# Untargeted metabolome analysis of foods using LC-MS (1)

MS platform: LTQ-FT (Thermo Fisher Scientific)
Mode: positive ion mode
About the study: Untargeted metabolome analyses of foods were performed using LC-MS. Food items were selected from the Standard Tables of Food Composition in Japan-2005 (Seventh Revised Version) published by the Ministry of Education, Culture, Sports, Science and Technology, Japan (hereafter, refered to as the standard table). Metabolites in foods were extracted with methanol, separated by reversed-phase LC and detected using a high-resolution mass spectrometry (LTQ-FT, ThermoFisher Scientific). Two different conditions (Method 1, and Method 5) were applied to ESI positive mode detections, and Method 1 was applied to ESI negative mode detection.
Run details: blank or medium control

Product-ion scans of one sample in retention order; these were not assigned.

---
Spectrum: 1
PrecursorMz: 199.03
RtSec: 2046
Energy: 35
x: [157.97,100.00,180.98,107.07,97.06,139.15,95.02,92.90,84.96,114.03,136.72,129.18,142.26,120.95,124.44,81.02,123.04,163.23,83.11,100.72,97.73,60.04,166.50,70.20,66.89,83.93]
height: [100,25,24,24,18,14,14,14,12,11,10,10,7,7,7,7,7,6,6,6,5,4,4,4,3,3]

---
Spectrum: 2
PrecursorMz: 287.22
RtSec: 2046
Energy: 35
x: [246.14,269.34,222.78,243.32,241.00,225.06,128.93,122.89,242.21,244.09]
height: [100,70,65,63,51,45,24,22,21,18]

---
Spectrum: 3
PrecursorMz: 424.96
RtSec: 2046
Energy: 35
x: [406.86,410.28,302.31,253.64,389.11,394.10,335.31,392.91]
height: [100,73,63,44,35,23,21,17]

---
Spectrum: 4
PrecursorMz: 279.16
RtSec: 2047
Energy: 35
x: [204.73,166.88,148.94,261.06,85.23,170.97,116.94]
height: [100,20,13,9,3,3,3]

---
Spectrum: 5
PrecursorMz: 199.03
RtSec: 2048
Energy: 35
x: [158.06,162.96,96.88,114.09,157.30,137.01,181.29,122.88,99.94,100.83]
height: [100,29,29,27,27,19,18,16,11,10]

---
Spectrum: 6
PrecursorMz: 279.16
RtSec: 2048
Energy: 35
x: [204.91,148.89,258.41,215.87,167.08,251.17,249.11]
height: [100,16,6,4,4,3,3]

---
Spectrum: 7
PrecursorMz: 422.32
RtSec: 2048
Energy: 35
x: [391.08,358.58,404.17,250.08]
height: [100,8,7,6]

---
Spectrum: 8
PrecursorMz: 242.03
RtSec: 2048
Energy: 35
x: [200.99,223.96,148.96,205.18]
height: [100,26,7,5]

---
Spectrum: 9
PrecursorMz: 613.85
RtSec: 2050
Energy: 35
x: [592.46,556.75,577.83]
height: [100,35,16]

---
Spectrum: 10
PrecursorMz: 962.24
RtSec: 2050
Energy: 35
x: [929.80]
height: [100]

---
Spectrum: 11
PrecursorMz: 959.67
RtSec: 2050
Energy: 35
x: [903.47,375.14]
height: [100,30]

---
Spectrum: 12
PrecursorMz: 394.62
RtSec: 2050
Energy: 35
x: [376.64,353.62,383.86,279.79,300.00,261.93,254.16,138.10,334.69,358.18,264.07]
height: [100,61,38,32,28,23,18,18,14,13,11]

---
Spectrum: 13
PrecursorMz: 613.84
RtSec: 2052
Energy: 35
x: [584.40,595.90,315.89,570.18,190.23,595.22]
height: [100,94,77,44,19,16]

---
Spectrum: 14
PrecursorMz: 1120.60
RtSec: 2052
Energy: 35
x: [714.01,890.26]
height: [100,71]

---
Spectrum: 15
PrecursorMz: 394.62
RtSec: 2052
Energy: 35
x: [210.88,169.04,300.88,345.37,281.03,307.38,376.74,377.39,353.32,325.98,218.68,349.03,369.15]
height: [100,72,64,49,49,46,39,37,32,20,20,20,18]

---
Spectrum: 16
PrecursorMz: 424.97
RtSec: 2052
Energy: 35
x: [407.20,363.13,402.04,379.19,321.83,367.66,404.55,193.75,168.96,366.23,408.99,365.31,285.12,264.29,300.98,360.62,175.21,253.22]
height: [100,41,38,38,34,29,26,24,24,21,17,17,16,16,13,10,10,8]

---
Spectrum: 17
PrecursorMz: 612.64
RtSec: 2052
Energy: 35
x: [567.10,454.79,342.68,524.10]
height: [100,54,37,27]

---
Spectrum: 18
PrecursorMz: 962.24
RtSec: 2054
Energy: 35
x: [887.82,943.94]
height: [100,26]

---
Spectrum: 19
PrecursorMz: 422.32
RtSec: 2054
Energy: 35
x: [391.00,363.34,167.99]
height: [100,25,10]

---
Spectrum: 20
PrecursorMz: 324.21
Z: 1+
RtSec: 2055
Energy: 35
x: [268.16,212.08]
height: [100,3]

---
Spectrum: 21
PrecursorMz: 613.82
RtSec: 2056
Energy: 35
x: [271.89,595.22]
height: [100,56]

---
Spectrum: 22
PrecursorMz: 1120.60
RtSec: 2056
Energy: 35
x: [987.92,990.34]
height: [100,95]

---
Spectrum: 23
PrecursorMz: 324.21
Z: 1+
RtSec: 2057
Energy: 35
x: [268.22]
height: [100]

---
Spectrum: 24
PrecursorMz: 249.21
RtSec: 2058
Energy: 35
x: [173.01,114.76,174.96,230.93,116.80,100.42]
height: [100,26,11,10,5,3]

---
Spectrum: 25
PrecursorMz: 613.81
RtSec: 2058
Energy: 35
x: [585.13,411.24,358.20,611.77]
height: [100,64,32,28]

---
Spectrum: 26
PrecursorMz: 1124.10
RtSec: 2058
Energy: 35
x: [490.22,408.88,1008.48,404.96,800.58,901.31]
height: [100,54,49,45,42,34]

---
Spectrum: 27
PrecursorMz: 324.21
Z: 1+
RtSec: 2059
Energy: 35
x: [268.13,212.15]
height: [100,3]

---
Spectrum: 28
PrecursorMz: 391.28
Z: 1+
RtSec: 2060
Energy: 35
x: [279.95,278.79,168.22,148.96,167.01,325.22,347.07,351.00,353.91,260.51,261.32]
height: [100,35,33,28,27,22,13,13,12,10,10]

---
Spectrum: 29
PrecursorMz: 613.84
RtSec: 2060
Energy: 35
x: [589.95,391.60,195.75,553.99]
height: [100,65,31,27]

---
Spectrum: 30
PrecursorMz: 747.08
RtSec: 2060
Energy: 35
x: [605.87,468.27]
height: [100,60]

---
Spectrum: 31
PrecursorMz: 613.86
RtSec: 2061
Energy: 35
x: [595.87,598.13,573.84,577.55,521.28,567.68,476.73,463.86,298.90,596.90,421.85,576.11,481.99,541.41]
height: [100,57,45,42,35,31,29,27,25,25,24,22,19,18]

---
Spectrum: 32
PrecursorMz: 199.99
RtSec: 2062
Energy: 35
x: [158.93,181.93,181.21]
height: [100,6,5]

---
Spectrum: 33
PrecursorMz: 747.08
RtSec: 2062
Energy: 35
x: [676.48,718.73,703.44,287.59,317.59]
height: [100,85,43,41,22]

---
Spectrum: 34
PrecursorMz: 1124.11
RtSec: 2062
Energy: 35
x: [867.02]
height: [100]

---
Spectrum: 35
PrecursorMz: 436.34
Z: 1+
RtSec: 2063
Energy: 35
x: [390.99,407.82,374.40,417.73,427.02]
height: [100,4,4,3,3]

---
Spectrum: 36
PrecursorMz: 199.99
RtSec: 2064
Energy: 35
x: [158.93,178.99]
height: [100,4]

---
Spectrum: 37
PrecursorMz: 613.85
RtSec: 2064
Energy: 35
x: [596.20,577.20,267.25,522.63,334.54]
height: [100,61,59,48,29]

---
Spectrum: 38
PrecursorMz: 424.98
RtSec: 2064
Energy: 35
x: [378.99,322.03,341.29,407.48]
height: [100,98,59,41]

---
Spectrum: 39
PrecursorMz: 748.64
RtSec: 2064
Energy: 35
x: [733.89,676.46,724.71,422.51,748.28]
height: [100,35,34,27,19]

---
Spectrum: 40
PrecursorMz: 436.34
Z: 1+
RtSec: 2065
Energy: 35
x: [391.04,389.69]
height: [100,7]
